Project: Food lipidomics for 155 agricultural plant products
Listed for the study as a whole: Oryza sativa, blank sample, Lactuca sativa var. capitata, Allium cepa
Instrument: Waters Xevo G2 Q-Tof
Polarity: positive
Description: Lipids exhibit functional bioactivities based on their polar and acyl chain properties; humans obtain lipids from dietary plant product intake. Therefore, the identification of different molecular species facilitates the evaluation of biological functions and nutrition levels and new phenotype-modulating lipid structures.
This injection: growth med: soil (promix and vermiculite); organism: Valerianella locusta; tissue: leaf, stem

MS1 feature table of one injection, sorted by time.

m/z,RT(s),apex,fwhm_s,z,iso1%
716.5216,736,3.7e2,2,-,-
190.9494,736,3.2e2,2,-,-
871.5751,736,1.1e3,4,-,-
167.0330,736,3.9e2,1,-,-
575.4996,737,3.4e2,1,-,-
149.9310,737,1.1e3,22,-,-
536.4379,737,3.2e2,3,-,-
147.9316,737,9.9e2,6,-,-
190.9551,737,6.9e2,2,-,-
690.4798,737,3.8e2,1,-,-
893.5121,737,5.0e2,3,-,-
139.1182,737,4.4e2,2,-,-
392.2896,737,3.7e2,4,-,-
690.5112,738,6.2e2,5,-,-
241.2020,738,5.7e2,2,-,-
199.1655,738,8.8e2,1,-,-
338.3393,738,5.2e2,4,-,-
392.2820,739,5.5e2,2,-,-
111.0921,739,3.8e2,7,-,-
118.0859,739,3.6e2,2,-,-
241.1936,740,4.1e2,3,-,-
169.1363,740,2.9e2,4,-,-
171.1484,740,3.7e2,8,-,-
281.2348,740,2.8e2,2,-,-
427.3784,740,2.6e2,2,-,-
714.5037,740,4.3e2,2,-,-
171.1346,740,3.5e2,1,-,-
872.5780,740,5.3e2,3,-,-
715.5113,741,5.2e2,2,-,-
892.5445,741,3.8e2,3,-,-
691.5251,741,2.7e2,6,-,-
536.4311,741,2.9e2,2,-,-
391.2741,742,8.6e2,2,-,-
872.5654,742,9.1e2,3,-,-
894.5270,742,3.2e2,2,-,-
149.0235,742,1.2e3,1,-,-
714.5224,742,5.5e2,5,-,-
130.0489,742,3.3e2,2,-,-
893.5443,743,4.1e2,6,-,-
413.2666,743,3.5e2,2,-,-
392.2905,743,5.3e2,4,-,-
690.4990,743,6.2e2,6,-,-
536.4395,743,4.0e2,3,-,-
338.3441,743,3.2e2,3,-,-
118.0874,743,3.2e2,1,-,-
758.5777,744,3.3e2,3,-,-
871.5746,744,8.3e2,3,-,-
1263.1557,744,4.0e2,2,-,-
149.0234,744,9.1e2,10,-,-
188.9584,744,8.7e2,22,-,-
392.2801,744,4.7e2,2,-,-
118.0843,744,7.0e2,1,-,-
129.1001,744,3.9e2,3,-,-
894.5578,744,3.6e2,1,-,-
714.5068,745,5.9e2,1,1,60
169.1350,745,2.6e2,2,-,-
780.5530,745,3.4e2,2,-,-
199.1732,745,3.4e2,1,-,-
872.5880,746,6.2e2,2,-,-
537.4404,746,4.2e2,2,-,-
689.4965,746,3.4e2,2,-,-
871.5677,746,8.2e2,2,-,-
714.5085,746,4.2e2,2,-,-
338.3312,746,4.1e2,3,-,-
279.1611,746,3.5e2,2,-,-
169.1318,746,2.8e2,2,-,-
209.0818,747,2.8e2,4,-,-
171.1400,747,4.3e2,2,-,-
129.0999,747,2.9e2,2,-,-
690.4987,748,5.3e2,2,-,-
392.2855,748,4.0e2,7,-,-
171.1450,748,3.8e2,2,-,-
758.5627,748,3.5e2,3,-,-
207.1617,748,3.3e2,3,-,-
892.5514,748,3.6e2,1,-,-
279.1643,748,2.9e2,4,-,-
871.5420,749,3.8e2,2,-,-
893.5355,749,5.4e2,2,1,63
199.1703,749,3.2e2,2,-,-
872.5738,749,5.7e2,3,-,-
535.4201,749,4.9e2,3,-,-
129.1045,749,3.9e2,4,-,-
413.2467,750,2.7e2,2,-,-
872.5538,750,5.2e2,2,-,-
167.0377,751,3.8e2,5,-,-
536.4279,751,3.4e2,2,-,-
118.0887,751,4.6e2,3,-,-
171.1479,751,4.0e2,2,-,-
149.9336,751,7.3e2,1,-,-
893.5459,751,5.6e2,2,-,-
207.1589,751,4.4e2,2,-,-
129.1089,751,2.8e2,5,-,-
951.5994,752,2.7e2,1,-,-
780.5423,752,2.6e2,3,-,-
714.5000,752,6.2e2,3,-,-
139.1234,753,3.2e2,3,-,-
111.0954,753,3.8e2,2,-,-
139.0449,753,5.1e2,1,-,-
338.3429,753,4.1e2,5,-,-
279.1564,753,4.0e2,1,-,-
